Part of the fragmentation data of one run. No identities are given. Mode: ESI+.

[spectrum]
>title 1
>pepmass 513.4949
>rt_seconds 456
mass/charge & I \\
453.335 & 25 \\
435.325 & 13 \\
275.259 & 28 \\
263.166 & 10 \\
258.251 & 17 \\
257.248 & 75 \\
240.239 & 24 \\
239.237 & 100 \\
109.101 & 12 \\
95.085 & 12 \\

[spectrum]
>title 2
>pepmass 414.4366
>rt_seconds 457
mass/charge & I \\
414.432 & 100 \\
412.365 & 28 \\
411.363 & 34 \\
397.423 & 34 \\
397.321 & 7 \\
396.419 & 64 \\
379.417 & 9 \\
379.392 & 8 \\
303.240 & 7 \\
171.067 & 7 \\

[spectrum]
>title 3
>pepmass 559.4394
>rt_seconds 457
mass/charge & I \\
559.433 & 100 \\
556.527 & 8 \\
485.361 & 6 \\
302.217 & 23 \\
301.212 & 59 \\
289.127 & 6 \\
249.117 & 6 \\
244.143 & 6 \\
171.125 & 6 \\
161.129 & 6 \\

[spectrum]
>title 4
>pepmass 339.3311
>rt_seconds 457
mass/charge & I \\
337.106 & 100 \\
334.712 & 13 \\
331.213 & 27 \\
301.213 & 16 \\
289.256 & 14 \\
279.227 & 18 \\
257.244 & 45 \\
239.242 & 14 \\
167.142 & 21 \\
125.096 & 14 \\

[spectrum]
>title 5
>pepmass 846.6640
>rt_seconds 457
mass/charge & I \\
829.615 & 71 \\
807.998 & 54 \\
721.514 & 39 \\
552.434 & 44 \\
551.439 & 49 \\
331.215 & 100 \\
314.208 & 46 \\
313.203 & 77 \\
295.196 & 72 \\
173.153 & 87 \\

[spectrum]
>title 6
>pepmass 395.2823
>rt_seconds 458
mass/charge & I \\
395.278 & 100 \\
372.207 & 4 \\
369.195 & 9 \\
367.197 & 6 \\
350.194 & 5 \\
349.187 & 10 \\
333.174 & 5 \\
332.181 & 4 \\
331.177 & 7 \\
313.165 & 11 \\

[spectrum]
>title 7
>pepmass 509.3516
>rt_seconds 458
mass/charge & I \\
509.346 & 100 \\
507.363 & 7 \\
467.794 & 5 \\
349.275 & 4 \\
319.151 & 4 \\
283.178 & 6 \\
275.257 & 5 \\
257.251 & 9 \\
253.105 & 4 \\
239.240 & 17 \\

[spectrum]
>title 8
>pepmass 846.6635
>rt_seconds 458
mass/charge & I \\
846.651 & 100 \\
843.542 & 7 \\
829.629 & 12 \\
551.437 & 6 \\
347.278 & 10 \\
331.214 & 7 \\
313.206 & 8 \\
289.235 & 16 \\
173.154 & 19 \\
115.113 & 6 \\

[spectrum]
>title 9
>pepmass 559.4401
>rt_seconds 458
mass/charge & I \\
557.341 & 10 \\
524.358 & 10 \\
430.368 & 11 \\
321.211 & 11 \\
302.211 & 10 \\
301.209 & 100 \\
227.165 & 10 \\
209.155 & 9 \\
162.908 & 9 \\
141.116 & 12 \\

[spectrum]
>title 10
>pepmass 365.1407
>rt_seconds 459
mass/charge & I \\
365.138 & 100 \\
363.250 & 5 \\
334.236 & 5 \\
293.059 & 6 \\
244.103 & 5 \\
227.120 & 6 \\
199.132 & 6 \\
195.124 & 6 \\
178.989 & 6 \\
127.075 & 5 \\

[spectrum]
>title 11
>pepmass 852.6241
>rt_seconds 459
mass/charge & I \\
852.612 & 100 \\
849.659 & 9 \\
849.620 & 7 \\
848.658 & 17 \\
835.437 & 5 \\
484.355 & 5 \\
441.224 & 5 \\
359.164 & 7 \\
232.051 & 6 \\
139.980 & 6 \\

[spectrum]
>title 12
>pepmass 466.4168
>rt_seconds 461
mass/charge & I \\
450.388 & 56 \\
449.386 & 100 \\
379.803 & 10 \\
299.291 & 12 \\
239.148 & 33 \\
227.192 & 10 \\
195.063 & 10 \\
177.113 & 14 \\
155.184 & 10 \\
133.087 & 26 \\

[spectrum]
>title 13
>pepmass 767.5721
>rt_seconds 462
mass/charge & I \\
765.502 & 8 \\
631.859 & 8 \\
403.286 & 8 \\
397.274 & 12 \\
396.277 & 18 \\
395.279 & 100 \\
365.150 & 8 \\
177.106 & 9 \\
157.067 & 9 \\
126.972 & 8 \\

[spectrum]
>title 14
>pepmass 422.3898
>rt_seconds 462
mass/charge & I \\
406.358 & 12 \\
405.359 & 100 \\
377.322 & 17 \\
300.329 & 11 \\
275.268 & 10 \\
196.126 & 12 \\
195.125 & 36 \\
177.112 & 16 \\
151.097 & 18 \\
133.087 & 28 \\

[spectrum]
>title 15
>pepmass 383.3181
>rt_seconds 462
mass/charge & I \\
383.314 & 100 \\
368.386 & 9 \\
359.217 & 7 \\
341.179 & 10 \\
338.333 & 13 \\
280.148 & 8 \\
271.151 & 8 \\
203.184 & 7 \\
161.134 & 7 \\
109.102 & 8 \\

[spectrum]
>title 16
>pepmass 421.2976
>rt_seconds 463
mass/charge & I \\
421.292 & 100 \\
405.359 & 14 \\
401.212 & 8 \\
305.238 & 6 \\
236.203 & 6 \\
195.123 & 10 \\
177.108 & 5 \\
151.093 & 5 \\
141.159 & 5 \\
111.084 & 5 \\

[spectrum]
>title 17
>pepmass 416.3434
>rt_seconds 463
mass/charge & I \\
414.428 & 100 \\
400.309 & 7 \\
399.316 & 15 \\
397.421 & 40 \\
396.418 & 53 \\
381.300 & 19 \\
378.406 & 14 \\
149.019 & 8 \\
143.069 & 22 \\
125.062 & 11 \\

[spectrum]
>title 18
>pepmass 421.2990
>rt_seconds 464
mass/charge & I \\
419.330 & 54 \\
419.281 & 79 \\
357.194 & 61 \\
245.200 & 38 \\
195.123 & 100 \\
181.027 & 41 \\
180.017 & 38 \\
173.111 & 39 \\
148.061 & 45 \\
134.980 & 36 \\

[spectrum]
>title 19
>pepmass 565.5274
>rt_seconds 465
mass/charge & I \\
563.461 & 11 \\
547.506 & 10 \\
529.503 & 19 \\
309.277 & 8 \\
284.265 & 10 \\
283.264 & 60 \\
266.256 & 22 \\
265.253 & 100 \\
247.242 & 22 \\
227.199 & 12 \\

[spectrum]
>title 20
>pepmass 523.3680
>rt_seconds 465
mass/charge & I \\
523.361 & 100 \\
521.382 & 10 \\
521.343 & 14 \\
521.210 & 3 \\
503.395 & 5 \\
479.413 & 5 \\
351.306 & 3 \\
310.279 & 3 \\
309.278 & 4 \\
105.074 & 3 \\

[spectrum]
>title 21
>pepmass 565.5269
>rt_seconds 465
mass/charge & I \\
563.466 & 25 \\
547.510 & 13 \\
529.494 & 32 \\
309.277 & 12 \\
284.266 & 22 \\
283.262 & 69 \\
266.253 & 27 \\
265.253 & 100 \\
248.251 & 14 \\
247.242 & 23 \\

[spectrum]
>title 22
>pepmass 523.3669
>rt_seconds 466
mass/charge & I \\
523.360 & 100 \\
521.346 & 26 \\
521.253 & 3 \\
480.390 & 5 \\
479.390 & 7 \\
392.747 & 3 \\
311.169 & 4 \\
310.292 & 5 \\
309.279 & 3 \\
283.177 & 7 \\

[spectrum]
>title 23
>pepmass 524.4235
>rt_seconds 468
mass/charge & I \\
522.357 & 48 \\
521.458 & 35 \\
521.344 & 100 \\
486.365 & 41 \\
276.054 & 29 \\
271.232 & 29 \\
209.121 & 33 \\
201.165 & 30 \\
123.941 & 30 \\
119.087 & 28 \\

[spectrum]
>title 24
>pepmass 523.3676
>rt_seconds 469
mass/charge & I \\
523.361 & 100 \\
521.343 & 17 \\
521.211 & 3 \\
485.372 & 3 \\
479.401 & 3 \\
310.286 & 3 \\
248.972 & 2 \\
226.217 & 3 \\
177.125 & 4 \\
135.114 & 2 \\

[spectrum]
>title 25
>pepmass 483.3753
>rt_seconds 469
mass/charge & I \\
483.371 & 100 \\
481.364 & 39 \\
480.385 & 13 \\
467.359 & 10 \\
464.403 & 9 \\
435.373 & 20 \\
227.126 & 18 \\
189.111 & 11 \\
171.101 & 9 \\
141.113 & 8 \\

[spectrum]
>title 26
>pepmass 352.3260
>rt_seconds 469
mass/charge & I \\
352.321 & 100 \\
350.275 & 8 \\
350.167 & 7 \\
331.303 & 7 \\
313.291 & 11 \\
272.268 & 7 \\
167.156 & 6 \\
149.132 & 6 \\
135.119 & 7 \\
112.073 & 7 \\

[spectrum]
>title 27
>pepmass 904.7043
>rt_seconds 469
mass/charge & I \\
901.597 & 94 \\
901.544 & 63 \\
480.360 & 74 \\
419.227 & 63 \\
309.235 & 60 \\
275.150 & 89 \\
232.190 & 71 \\
217.182 & 80 \\
195.060 & 71 \\
173.155 & 100 \\

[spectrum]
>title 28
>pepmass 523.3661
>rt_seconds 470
mass/charge & I \\
523.360 & 100 \\
521.387 & 5 \\
521.336 & 6 \\
521.218 & 5 \\
520.365 & 4 \\
485.389 & 4 \\
365.146 & 4 \\
204.083 & 5 \\
194.092 & 5 \\
153.167 & 5 \\

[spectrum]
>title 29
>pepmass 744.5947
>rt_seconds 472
mass/charge & I \\
744.585 & 100 \\
742.471 & 9 \\
729.555 & 9 \\
727.559 & 24 \\
301.215 & 16 \\
269.720 & 14 \\
231.197 & 9 \\
185.131 & 11 \\
173.152 & 20 \\
115.110 & 13 \\

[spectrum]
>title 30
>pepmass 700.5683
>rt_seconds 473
mass/charge & I \\
684.543 & 63 \\
683.527 & 100 \\
507.299 & 31 \\
378.381 & 31 \\
341.673 & 36 \\
297.082 & 31 \\
268.170 & 32 \\
143.074 & 31 \\
133.084 & 39 \\
124.901 & 37 \\

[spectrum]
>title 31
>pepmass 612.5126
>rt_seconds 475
mass/charge & I \\
612.505 & 100 \\
597.483 & 11 \\
596.478 & 20 \\
595.479 & 49 \\
371.228 & 15 \\
357.337 & 12 \\
313.310 & 6 \\
221.141 & 12 \\
177.112 & 7 \\
133.088 & 10 \\

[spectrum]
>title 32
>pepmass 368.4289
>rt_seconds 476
mass/charge & I \\
368.426 & 100 \\
366.411 & 9 \\
366.139 & 14 \\
303.888 & 3 \\
261.266 & 6 \\
201.168 & 3 \\
157.099 & 6 \\
142.112 & 3 \\
125.135 & 3 \\
98.962 & 3 \\

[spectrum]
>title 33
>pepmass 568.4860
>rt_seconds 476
mass/charge & I \\
553.463 & 8 \\
552.454 & 54 \\
551.452 & 100 \\
468.835 & 9 \\
387.297 & 8 \\
327.201 & 19 \\
313.312 & 14 \\
221.139 & 10 \\
177.113 & 10 \\
133.087 & 10 \\

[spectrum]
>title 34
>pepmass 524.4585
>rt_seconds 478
mass/charge & I \\
524.451 & 30 \\
508.431 & 35 \\
507.427 & 100 \\
283.168 & 39 \\
265.169 & 11 \\
221.136 & 11 \\
177.110 & 19 \\
134.090 & 11 \\
133.087 & 13 \\
119.085 & 13 \\

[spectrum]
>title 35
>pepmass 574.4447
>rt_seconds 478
mass/charge & I \\
574.436 & 100 \\
572.411 & 28 \\
527.946 & 19 \\
525.924 & 19 \\
509.993 & 18 \\
325.095 & 18 \\
241.179 & 21 \\
217.196 & 17 \\
196.124 & 15 \\
112.085 & 21 \\

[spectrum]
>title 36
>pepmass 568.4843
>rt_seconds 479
mass/charge & I \\
552.450 & 18 \\
551.450 & 100 \\
548.545 & 13 \\
536.477 & 11 \\
357.333 & 27 \\
327.204 & 20 \\
313.311 & 12 \\
283.267 & 11 \\
177.110 & 13 \\
133.087 & 15 \\

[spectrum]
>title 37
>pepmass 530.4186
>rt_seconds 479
mass/charge & I \\
528.851 & 64 \\
528.473 & 69 \\
515.422 & 75 \\
510.482 & 61 \\
497.424 & 64 \\
450.418 & 100 \\
367.379 & 67 \\
241.142 & 83 \\
217.196 & 67 \\
103.076 & 64 \\

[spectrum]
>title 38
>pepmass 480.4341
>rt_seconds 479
mass/charge & I \\
465.394 & 9 \\
464.403 & 50 \\
463.401 & 100 \\
419.092 & 7 \\
357.337 & 12 \\
327.214 & 8 \\
313.306 & 10 \\
239.150 & 18 \\
223.138 & 8 \\
177.113 & 10 \\

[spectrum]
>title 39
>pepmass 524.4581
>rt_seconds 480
mass/charge & I \\
524.453 & 32 \\
508.430 & 28 \\
507.425 & 100 \\
463.251 & 6 \\
338.282 & 8 \\
313.307 & 8 \\
283.177 & 22 \\
239.154 & 7 \\
177.111 & 7 \\
133.085 & 15 \\

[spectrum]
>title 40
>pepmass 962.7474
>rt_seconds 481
mass/charge & I \\
945.724 & 100 \\
625.478 & 44 \\
347.278 & 48 \\
323.081 & 57 \\
289.239 & 63 \\
249.201 & 44 \\
232.205 & 67 \\
231.194 & 67 \\
173.152 & 44 \\
115.114 & 43 \\

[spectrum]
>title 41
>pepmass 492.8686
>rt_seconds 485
mass/charge & I \\
492.862 & 78 \\
484.848 & 47 \\
484.350 & 100 \\
482.373 & 62 \\
481.870 & 68 \\
272.196 & 34 \\
243.173 & 32 \\
173.154 & 63 \\
117.094 & 31 \\
115.111 & 34 \\

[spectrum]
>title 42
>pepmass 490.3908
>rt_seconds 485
mass/charge & I \\
485.352 & 45 \\
484.848 & 53 \\
484.349 & 100 \\
482.376 & 45 \\
481.870 & 98 \\
272.198 & 68 \\
231.194 & 53 \\
214.153 & 34 \\
173.157 & 71 \\
115.114 & 81 \\

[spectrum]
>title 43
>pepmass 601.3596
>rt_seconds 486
mass/charge & I \\
599.400 & 9 \\
587.469 & 8 \\
518.841 & 8 \\
518.390 & 9 \\
384.727 & 8 \\
213.116 & 9 \\
211.058 & 9 \\
159.004 & 11 \\
136.048 & 9 \\
135.044 & 100 \\

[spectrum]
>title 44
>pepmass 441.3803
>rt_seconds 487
mass/charge & I \\
439.314 & 42 \\
420.297 & 69 \\
253.213 & 38 \\
217.193 & 42 \\
156.089 & 43 \\
149.094 & 100 \\
147.116 & 42 \\
142.164 & 35 \\
137.135 & 37 \\
109.100 & 62 \\

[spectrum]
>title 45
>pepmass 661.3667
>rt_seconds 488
mass/charge & I \\
643.425 & 27 \\
582.492 & 27 \\
542.407 & 56 \\
541.405 & 100 \\
449.313 & 30 \\
424.314 & 31 \\
371.261 & 30 \\
239.083 & 31 \\
221.140 & 31 \\
193.049 & 26 \\

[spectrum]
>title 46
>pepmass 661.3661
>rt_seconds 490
mass/charge & I \\
659.469 & 57 \\
659.386 & 27 \\
542.415 & 48 \\
541.411 & 100 \\
507.404 & 43 \\
383.281 & 31 \\
381.097 & 30 \\
330.235 & 28 \\
195.065 & 48 \\
103.058 & 28 \\

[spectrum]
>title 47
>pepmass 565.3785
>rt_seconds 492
mass/charge & I \\
565.372 & 100 \\
563.419 & 21 \\
550.508 & 11 \\
424.335 & 11 \\
385.242 & 10 \\
311.294 & 13 \\
285.276 & 10 \\
206.133 & 10 \\
177.114 & 11 \\
134.102 & 10 \\

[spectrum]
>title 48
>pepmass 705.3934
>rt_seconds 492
mass/charge & I \\
705.383 & 100 \\
703.537 & 12 \\
658.487 & 10 \\
626.499 & 11 \\
604.462 & 8 \\
601.425 & 9 \\
586.436 & 13 \\
585.436 & 30 \\
195.063 & 8 \\
184.074 & 19 \\

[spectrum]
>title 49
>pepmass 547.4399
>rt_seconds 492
mass/charge & I \\
547.434 & 100 \\
544.437 & 8 \\
509.343 & 8 \\
490.774 & 8 \\
414.935 & 9 \\
346.879 & 8 \\
209.081 & 9 \\
190.099 & 9 \\
181.089 & 10 \\
141.123 & 9 \\

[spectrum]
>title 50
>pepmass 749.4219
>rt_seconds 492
mass/charge & I \\
747.560 & 36 \\
669.504 & 47 \\
649.472 & 36 \\
648.468 & 47 \\
630.462 & 51 \\
629.460 & 100 \\
527.308 & 32 \\
361.273 & 54 \\
306.062 & 31 \\
227.204 & 49 \\

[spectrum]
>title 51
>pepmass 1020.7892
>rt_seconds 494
mass/charge & I \\
1020.775 & 100 \\
1003.766 & 6 \\
616.294 & 6 \\
560.211 & 7 \\
289.229 & 6 \\
148.087 & 6 \\
128.956 & 6 \\
117.095 & 6 \\
115.114 & 6 \\
109.102 & 7 \\

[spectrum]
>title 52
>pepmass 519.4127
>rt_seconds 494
mass/charge & I \\
519.408 & 78 \\
513.868 & 23 \\
513.368 & 43 \\
511.893 & 20 \\
511.394 & 77 \\
510.893 & 100 \\
311.293 & 21 \\
243.181 & 15 \\
231.195 & 14 \\
173.154 & 43 \\

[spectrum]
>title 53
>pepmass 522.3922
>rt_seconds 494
mass/charge & I \\
522.384 & 100 \\
519.409 & 57 \\
514.379 & 22 \\
513.872 & 39 \\
513.374 & 40 \\
511.893 & 27 \\
511.396 & 69 \\
510.890 & 38 \\
311.297 & 23 \\
173.153 & 30 \\

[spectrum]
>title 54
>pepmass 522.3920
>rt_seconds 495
mass/charge & I \\
519.905 & 39 \\
519.404 & 52 \\
514.374 & 32 \\
513.870 & 51 \\
513.369 & 80 \\
511.394 & 68 \\
510.897 & 100 \\
243.177 & 33 \\
214.157 & 30 \\
173.153 & 41 \\

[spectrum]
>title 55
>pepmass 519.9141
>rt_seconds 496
mass/charge & I \\
519.908 & 49 \\
513.874 & 26 \\
513.369 & 70 \\
511.893 & 37 \\
511.393 & 69 \\
510.892 & 100 \\
298.741 & 21 \\
243.176 & 20 \\
231.197 & 20 \\
173.153 & 45 \\

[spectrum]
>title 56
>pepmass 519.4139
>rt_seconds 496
mass/charge & I \\
513.870 & 22 \\
513.370 & 48 \\
511.898 & 13 \\
511.395 & 65 \\
510.894 & 100 \\
298.739 & 15 \\
231.196 & 13 \\
173.153 & 41 \\
117.092 & 12 \\
115.112 & 22 \\

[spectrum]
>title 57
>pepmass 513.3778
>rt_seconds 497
mass/charge & I \\
427.318 & 17 \\
289.236 & 20 \\
231.197 & 100 \\
185.138 & 20 \\
175.133 & 28 \\
174.157 & 21 \\
173.153 & 71 \\
117.091 & 29 \\
116.116 & 17 \\
115.113 & 70 \\

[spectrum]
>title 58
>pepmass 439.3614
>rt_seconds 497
mass/charge & I \\
439.357 & 100 \\
437.347 & 7 \\
405.368 & 7 \\
357.271 & 6 \\
227.173 & 7 \\
147.123 & 6 \\
145.100 & 7 \\
137.135 & 7 \\
121.098 & 11 \\
109.096 & 7 \\

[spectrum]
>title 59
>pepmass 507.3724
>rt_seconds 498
mass/charge & I \\
280.262 & 60 \\
251.192 & 38 \\
233.170 & 62 \\
214.876 & 32 \\
199.146 & 32 \\
175.132 & 58 \\
174.142 & 78 \\
173.155 & 100 \\
117.090 & 66 \\
115.109 & 88 \\

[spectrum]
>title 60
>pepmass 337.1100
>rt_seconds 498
mass/charge & I \\
337.106 & 100 \\
335.182 & 11 \\
291.193 & 6 \\
279.051 & 6 \\
191.183 & 6 \\
171.135 & 6 \\
163.150 & 7 \\

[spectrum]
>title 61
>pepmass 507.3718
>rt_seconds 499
mass/charge & I \\
507.365 & 100 \\
505.344 & 10 \\
309.221 & 9 \\
239.150 & 8 \\
231.199 & 8 \\
175.134 & 9 \\
173.153 & 18 \\
117.091 & 9 \\
115.111 & 17 \\
97.063 & 6 \\

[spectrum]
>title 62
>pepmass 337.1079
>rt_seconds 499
mass/charge & I \\
337.103 & 100 \\
335.180 & 5 \\
318.885 & 4 \\
299.282 & 5 \\
151.151 & 4 \\
129.989 & 5 \\
107.968 & 4 \\

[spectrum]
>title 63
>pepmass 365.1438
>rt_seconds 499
mass/charge & I \\
363.230 & 79 \\
347.319 & 86 \\
254.280 & 82 \\
249.129 & 82 \\
217.143 & 75 \\
192.950 & 71 \\
155.063 & 68 \\
144.930 & 71 \\
131.109 & 96 \\
105.039 & 100 \\

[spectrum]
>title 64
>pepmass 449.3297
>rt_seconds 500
mass/charge & I \\
449.323 & 100 \\
447.381 & 11 \\
447.334 & 8 \\
447.291 & 14 \\
447.230 & 6 \\
438.806 & 5 \\
433.390 & 8 \\
277.152 & 5 \\
187.040 & 5 \\
133.084 & 5 \\

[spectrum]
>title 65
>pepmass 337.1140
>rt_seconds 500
mass/charge & I \\
335.304 & 76 \\
335.265 & 80 \\
272.888 & 92 \\
190.170 & 80 \\
189.100 & 84 \\
129.994 & 80 \\
116.985 & 100 \\

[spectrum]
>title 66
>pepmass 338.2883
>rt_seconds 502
mass/charge & I \\
338.283 & 100 \\
329.304 & 7 \\
317.746 & 8 \\
267.246 & 8 \\
266.194 & 14 \\
212.200 & 8 \\
177.095 & 9 \\
134.094 & 16 \\
109.102 & 8 \\
107.965 & 8 \\

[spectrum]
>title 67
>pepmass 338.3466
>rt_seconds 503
mass/charge & I \\
322.322 & 90 \\
321.317 & 100 \\
304.305 & 50 \\
303.311 & 70 \\
269.281 & 40 \\
223.202 & 65 \\
163.144 & 45 \\
142.119 & 43 \\
114.092 & 40 \\
93.072 & 38 \\

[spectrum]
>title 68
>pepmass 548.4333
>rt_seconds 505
mass/charge & I \\
548.427 & 100 \\
542.891 & 34 \\
542.390 & 28 \\
540.921 & 39 \\
540.414 & 57 \\
539.910 & 80 \\
427.309 & 24 \\
399.274 & 43 \\
173.154 & 34 \\
117.094 & 25 \\

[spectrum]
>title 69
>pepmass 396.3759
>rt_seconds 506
mass/charge & I \\
396.371 & 100 \\
394.299 & 27 \\
255.207 & 33 \\
227.178 & 22 \\
215.176 & 15 \\
199.150 & 21 \\
159.117 & 17 \\
145.100 & 34 \\
134.106 & 15 \\
133.105 & 17 \\

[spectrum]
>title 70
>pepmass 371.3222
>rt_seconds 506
mass/charge & I \\
369.427 & 83 \\
369.313 & 3 \\
368.426 & 100 \\
345.240 & 3 \\
338.681 & 3 \\
324.316 & 2 \\
241.174 & 4 \\
129.053 & 10 \\
111.047 & 2 \\

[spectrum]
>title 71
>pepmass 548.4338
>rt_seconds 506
mass/charge & I \\
548.427 & 100 \\
542.390 & 17 \\
540.914 & 13 \\
540.417 & 43 \\
539.914 & 63 \\
269.720 & 9 \\
231.197 & 11 \\
173.154 & 32 \\
117.092 & 17 \\
115.112 & 9 \\

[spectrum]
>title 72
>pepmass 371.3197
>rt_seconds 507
mass/charge & I \\
369.429 & 86 \\
369.378 & 5 \\
369.207 & 4 \\
368.426 & 100 \\
356.051 & 3 \\
337.091 & 4 \\
255.232 & 4 \\
179.181 & 3 \\
166.162 & 4 \\
161.137 & 3 \\

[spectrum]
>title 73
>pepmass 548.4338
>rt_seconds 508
mass/charge & I \\
548.427 & 100 \\
542.892 & 13 \\
542.393 & 25 \\
540.916 & 27 \\
540.415 & 47 \\
539.912 & 90 \\
269.717 & 12 \\
231.194 & 14 \\
173.154 & 35 \\
115.112 & 16 \\

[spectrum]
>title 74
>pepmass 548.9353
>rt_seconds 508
mass/charge & I \\
548.930 & 80 \\
542.896 & 29 \\
542.390 & 39 \\
540.914 & 36 \\
540.414 & 81 \\
539.915 & 100 \\
269.720 & 21 \\
173.154 & 47 \\
117.091 & 23 \\
115.112 & 28 \\

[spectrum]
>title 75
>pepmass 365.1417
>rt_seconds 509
mass/charge & I \\
355.249 & 100 \\
301.878 & 91 \\
243.097 & 64 \\
189.125 & 91 \\
188.150 & 100 \\

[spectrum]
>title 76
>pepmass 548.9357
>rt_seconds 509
mass/charge & I \\
548.928 & 97 \\
542.892 & 20 \\
542.392 & 33 \\
540.916 & 30 \\
540.415 & 66 \\
539.913 & 100 \\
231.195 & 22 \\
173.154 & 42 \\
117.092 & 16 \\
115.112 & 18 \\

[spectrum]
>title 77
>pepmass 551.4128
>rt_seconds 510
mass/charge & I \\
551.407 & 100 \\
549.429 & 32 \\
548.928 & 75 \\
548.425 & 54 \\
542.888 & 28 \\
542.389 & 41 \\
540.915 & 30 \\
540.416 & 54 \\
539.912 & 48 \\
173.153 & 32 \\

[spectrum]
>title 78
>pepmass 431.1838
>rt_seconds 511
mass/charge & I \\
431.178 & 100 \\
416.167 & 9 \\
415.348 & 8 \\
415.149 & 36 \\
400.119 & 10 \\
367.333 & 6 \\
355.170 & 7 \\
199.146 & 7 \\
141.116 & 6 \\
123.941 & 6 \\

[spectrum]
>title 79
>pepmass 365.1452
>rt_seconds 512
mass/charge & I \\
363.218 & 68 \\
298.241 & 81 \\
283.128 & 65 \\
243.100 & 100 \\
219.935 & 61 \\
219.099 & 61 \\
199.020 & 68 \\
140.998 & 84 \\

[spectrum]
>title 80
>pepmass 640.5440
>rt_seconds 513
mass/charge & I \\
624.520 & 43 \\
623.512 & 100 \\
385.367 & 19 \\
378.200 & 18 \\
371.226 & 25 \\
341.342 & 26 \\
337.106 & 20 \\
257.100 & 17 \\
233.179 & 19 \\
129.093 & 23 \\

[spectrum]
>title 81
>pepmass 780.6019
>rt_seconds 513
mass/charge & I \\
780.595 & 100 \\
778.244 & 16 \\
777.509 & 15 \\
307.238 & 16 \\
300.202 & 17 \\
231.193 & 16 \\
175.132 & 25 \\
173.153 & 23 \\
117.093 & 40 \\
115.111 & 13 \\

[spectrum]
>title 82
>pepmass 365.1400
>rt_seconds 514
mass/charge & I \\
365.136 & 100 \\
349.297 & 3 \\
349.260 & 3 \\
244.106 & 3 \\
243.100 & 5 \\
217.020 & 3 \\
161.142 & 3 \\
135.100 & 3 \\
107.083 & 3 \\

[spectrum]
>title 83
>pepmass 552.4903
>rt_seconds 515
mass/charge & I \\
552.483 & 96 \\
537.461 & 16 \\
536.458 & 43 \\
535.455 & 100 \\
341.340 & 16 \\
283.172 & 19 \\
265.173 & 10 \\
221.138 & 10 \\
177.111 & 26 \\
133.087 & 25 \\

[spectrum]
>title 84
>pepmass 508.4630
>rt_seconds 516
mass/charge & I \\
508.456 & 16 \\
493.440 & 11 \\
492.434 & 36 \\
491.431 & 100 \\
451.366 & 10 \\
447.401 & 11 \\
341.340 & 10 \\
239.148 & 21 \\
177.113 & 13 \\
133.086 & 26 \\

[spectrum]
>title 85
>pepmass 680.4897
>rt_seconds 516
mass/charge & I \\
665.460 & 13 \\
664.458 & 54 \\
663.453 & 100 \\
496.273 & 20 \\
495.266 & 14 \\
440.208 & 16 \\
439.203 & 50 \\
384.143 & 16 \\
383.141 & 48 \\
327.078 & 42 \\

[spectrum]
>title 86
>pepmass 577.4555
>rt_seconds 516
mass/charge & I \\
577.449 & 100 \\
575.445 & 19 \\
571.907 & 16 \\
571.414 & 12 \\
569.940 & 18 \\
569.435 & 38 \\
568.932 & 91 \\
173.155 & 14 \\
117.092 & 20 \\
115.111 & 16 \\

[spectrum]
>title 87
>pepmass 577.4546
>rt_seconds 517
mass/charge & I \\
577.447 & 100 \\
571.913 & 11 \\
571.411 & 19 \\
569.939 & 14 \\
569.433 & 24 \\
568.935 & 29 \\
269.719 & 6 \\
173.155 & 13 \\
117.092 & 7 \\
115.109 & 6 \\

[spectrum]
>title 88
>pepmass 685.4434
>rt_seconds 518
mass/charge & I \\
685.436 & 100 \\
665.472 & 16 \\
664.459 & 9 \\
440.208 & 7 \\
384.151 & 9 \\
327.071 & 8 \\
185.138 & 6 \\
181.086 & 6 \\
123.941 & 6 \\
111.079 & 6 \\

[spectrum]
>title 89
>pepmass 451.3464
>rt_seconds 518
mass/charge & I \\
451.340 & 100 \\
449.353 & 8 \\
436.379 & 12 \\
413.271 & 7 \\
314.188 & 5 \\
269.229 & 5 \\
203.176 & 6 \\
143.102 & 7 \\
133.081 & 5 \\
93.074 & 6 \\

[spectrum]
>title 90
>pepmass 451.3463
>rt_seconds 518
mass/charge & I \\
451.341 & 100 \\
449.368 & 13 \\
436.382 & 9 \\
433.206 & 9 \\
405.355 & 7 \\
257.218 & 18 \\
179.105 & 15 \\
161.134 & 7 \\
145.069 & 8 \\
111.044 & 20 \\

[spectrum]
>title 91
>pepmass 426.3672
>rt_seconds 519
mass/charge & I \\
426.364 & 100 \\
361.296 & 13 \\
307.270 & 15 \\
267.168 & 16 \\
265.248 & 13 \\
207.108 & 16 \\
206.893 & 14 \\
173.133 & 13 \\
160.109 & 15 \\
152.067 & 16 \\

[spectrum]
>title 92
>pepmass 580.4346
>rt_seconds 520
mass/charge & I \\
580.427 & 100 \\
578.451 & 42 \\
577.950 & 83 \\
577.447 & 62 \\
571.412 & 19 \\
569.935 & 19 \\
569.435 & 33 \\
568.932 & 28 \\
173.154 & 31 \\
115.111 & 18 \\

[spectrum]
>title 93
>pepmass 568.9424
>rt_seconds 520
mass/charge & I \\
568.936 & 96 \\
298.740 & 41 \\
272.197 & 28 \\
270.220 & 22 \\
269.720 & 50 \\
243.174 & 25 \\
231.195 & 62 \\
175.132 & 25 \\
173.152 & 100 \\
115.112 & 36 \\

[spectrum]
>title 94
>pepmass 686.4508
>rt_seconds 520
mass/charge & I \\
684.622 & 100 \\
683.491 & 65 \\
644.414 & 52 \\
510.393 & 40 \\
441.212 & 57 \\
435.966 & 42 \\
385.144 & 92 \\
329.085 & 60 \\
327.078 & 42 \\
287.200 & 40 \\

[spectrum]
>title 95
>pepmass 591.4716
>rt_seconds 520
mass/charge & I \\
591.464 & 100 \\
589.433 & 17 \\
588.926 & 18 \\
588.410 & 15 \\
587.904 & 29 \\
583.452 & 23 \\
582.938 & 21 \\
569.941 & 12 \\
451.346 & 12 \\
315.191 & 16 \\

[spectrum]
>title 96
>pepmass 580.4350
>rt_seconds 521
mass/charge & I \\
580.428 & 100 \\
578.453 & 46 \\
577.949 & 88 \\
577.448 & 69 \\
571.915 & 21 \\
571.414 & 23 \\
569.436 & 31 \\
568.937 & 42 \\
173.154 & 34 \\
115.111 & 16 \\

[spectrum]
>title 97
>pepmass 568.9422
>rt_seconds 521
mass/charge & I \\
405.316 & 35 \\
298.743 & 37 \\
289.230 & 36 \\
269.719 & 63 \\
231.195 & 56 \\
212.180 & 26 \\
175.134 & 31 \\
173.154 & 100 \\
117.092 & 35 \\
115.112 & 72 \\

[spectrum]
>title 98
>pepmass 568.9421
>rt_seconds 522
mass/charge & I \\
552.497 & 32 \\
298.741 & 26 \\
289.237 & 24 \\
269.721 & 30 \\
241.199 & 20 \\
231.195 & 33 \\
175.130 & 22 \\
173.154 & 100 \\
117.091 & 37 \\
115.112 & 20 \\

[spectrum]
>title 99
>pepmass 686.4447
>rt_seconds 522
mass/charge & I \\
686.435 & 100 \\
684.632 & 26 \\
666.448 & 16 \\
601.493 & 16 \\
386.145 & 16 \\
339.303 & 9 \\
338.286 & 9 \\
301.194 & 9 \\
285.858 & 9 \\
171.135 & 15 \\

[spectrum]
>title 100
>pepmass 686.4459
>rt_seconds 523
mass/charge & I \\
686.439 & 100 \\
684.619 & 17 \\
665.465 & 33 \\
441.205 & 14 \\
327.081 & 12 \\
300.302 & 10 \\
285.203 & 9 \\
216.921 & 9 \\
193.085 & 10 \\
144.065 & 10 \\

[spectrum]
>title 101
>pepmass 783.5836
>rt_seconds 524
mass/charge & I \\
781.595 & 71 \\
781.473 & 16 \\
781.101 & 99 \\
780.596 & 100 \\
365.136 & 20 \\
289.243 & 10 \\
233.179 & 10 \\
173.152 & 22 \\
117.091 & 11 \\
115.112 & 20 \\

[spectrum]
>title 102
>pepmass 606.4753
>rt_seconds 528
mass/charge & I \\
606.468 & 100 \\
603.482 & 11 \\
600.939 & 10 \\
598.961 & 17 \\
598.454 & 24 \\
597.953 & 39 \\
283.257 & 9 \\
231.196 & 13 \\
173.154 & 16 \\
117.092 & 16 \\

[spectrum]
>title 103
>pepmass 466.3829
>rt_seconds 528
mass/charge & I \\
447.409 & 83 \\
274.270 & 54 \\
264.174 & 51 \\
226.231 & 56 \\
177.159 & 54 \\
173.159 & 59 \\
157.104 & 51 \\
127.149 & 100 \\
125.139 & 61 \\
121.105 & 51 \\

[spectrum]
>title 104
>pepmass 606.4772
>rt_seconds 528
mass/charge & I \\
606.469 & 100 \\
600.429 & 6 \\
598.957 & 7 \\
598.457 & 11 \\
597.957 & 22 \\
298.738 & 5 \\
175.132 & 6 \\
173.153 & 9 \\
117.091 & 9 \\
115.112 & 9 \\

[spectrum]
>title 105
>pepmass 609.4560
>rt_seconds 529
mass/charge & I \\
609.449 & 100 \\
607.468 & 80 \\
606.969 & 88 \\
606.466 & 76 \\
600.430 & 16 \\
598.959 & 20 \\
598.454 & 37 \\
597.958 & 19 \\
231.194 & 13 \\
173.151 & 28 \\

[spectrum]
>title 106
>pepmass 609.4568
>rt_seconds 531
mass/charge & I \\
609.449 & 100 \\
607.473 & 46 \\
606.970 & 88 \\
606.468 & 89 \\
600.437 & 14 \\
598.960 & 15 \\
598.456 & 24 \\
597.957 & 20 \\
298.742 & 11 \\
173.153 & 31 \\

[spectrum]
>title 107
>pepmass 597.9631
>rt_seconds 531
mass/charge & I \\
298.738 & 54 \\
289.239 & 34 \\
270.220 & 49 \\
269.720 & 34 \\
243.168 & 31 \\
233.173 & 62 \\
231.196 & 74 \\
173.155 & 100 \\
117.092 & 36 \\
115.113 & 32 \\

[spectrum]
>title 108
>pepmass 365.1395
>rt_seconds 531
mass/charge & I \\
365.135 & 100 \\
363.218 & 4 \\
296.921 & 3 \\
283.165 & 3 \\
243.102 & 4 \\
210.034 & 3 \\
179.141 & 3 \\
158.961 & 3 \\
151.093 & 3 \\
149.139 & 3 \\

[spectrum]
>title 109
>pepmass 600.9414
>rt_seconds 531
mass/charge & I \\
598.955 & 52 \\
598.455 & 100 \\
597.952 & 43 \\
301.220 & 27 \\
272.195 & 39 \\
243.176 & 66 \\
231.195 & 36 \\
173.154 & 80 \\
117.092 & 29 \\
115.112 & 40 \\

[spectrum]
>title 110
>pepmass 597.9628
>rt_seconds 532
mass/charge & I \\
356.784 & 16 \\
298.739 & 24 \\
289.238 & 26 \\
272.196 & 17 \\
269.718 & 51 \\
243.177 & 17 \\
233.176 & 17 \\
231.196 & 38 \\
173.154 & 100 \\
115.112 & 30 \\

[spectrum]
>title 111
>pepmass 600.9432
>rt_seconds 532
mass/charge & I \\
600.940 & 32 \\
598.955 & 39 \\
598.455 & 93 \\
597.952 & 100 \\
269.720 & 31 \\
233.174 & 35 \\
231.196 & 45 \\
174.157 & 37 \\
173.154 & 64 \\
115.112 & 56 \\

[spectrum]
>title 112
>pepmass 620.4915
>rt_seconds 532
mass/charge & I \\
620.485 & 100 \\
618.905 & 11 \\
618.435 & 18 \\
617.932 & 17 \\
617.434 & 19 \\
616.933 & 11 \\
597.971 & 13 \\
158.125 & 13 \\
117.087 & 11 \\
115.109 & 18 \\

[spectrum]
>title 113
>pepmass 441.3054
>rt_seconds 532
mass/charge & I \\
439.495 & 100 \\
425.359 & 79 \\
405.352 & 76 \\
393.212 & 70 \\
392.881 & 73 \\
380.384 & 79 \\
315.158 & 82 \\
216.184 & 70 \\
153.120 & 70 \\
133.101 & 70 \\

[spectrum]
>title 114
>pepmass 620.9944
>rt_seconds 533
mass/charge & I \\
620.987 & 100 \\
619.463 & 40 \\
619.415 & 68 \\
618.933 & 20 \\
618.480 & 28 \\
617.926 & 18 \\
339.208 & 18 \\
280.255 & 18 \\
269.253 & 27 \\
115.110 & 24 \\

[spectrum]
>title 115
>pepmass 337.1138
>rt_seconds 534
mass/charge & I \\
335.225 & 84 \\
335.190 & 88 \\
320.214 & 100 \\
257.246 & 88 \\
257.081 & 88 \\
247.234 & 80 \\
227.215 & 96 \\
179.104 & 88 \\
162.133 & 96 \\
111.082 & 80 \\

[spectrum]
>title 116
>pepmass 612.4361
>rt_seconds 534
mass/charge & I \\
612.428 & 42 \\
610.451 & 19 \\
609.950 & 57 \\
609.448 & 100 \\
608.946 & 74 \\
601.436 & 7 \\
600.937 & 8 \\
600.432 & 6 \\
243.177 & 7 \\
173.152 & 10 \\

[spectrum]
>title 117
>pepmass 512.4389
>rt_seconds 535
mass/charge & I \\
299.747 & 7 \\
212.135 & 24 \\
211.132 & 100 \\
194.125 & 14 \\
193.122 & 37 \\
175.118 & 9 \\
175.014 & 7 \\
147.116 & 11 \\
129.052 & 10 \\
111.080 & 7 \\

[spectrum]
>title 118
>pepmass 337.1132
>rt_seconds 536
mass/charge & I \\
198.992 & 100 \\

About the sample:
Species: Homo sapiens
MS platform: maXis
Sample: material: skin swab
Title: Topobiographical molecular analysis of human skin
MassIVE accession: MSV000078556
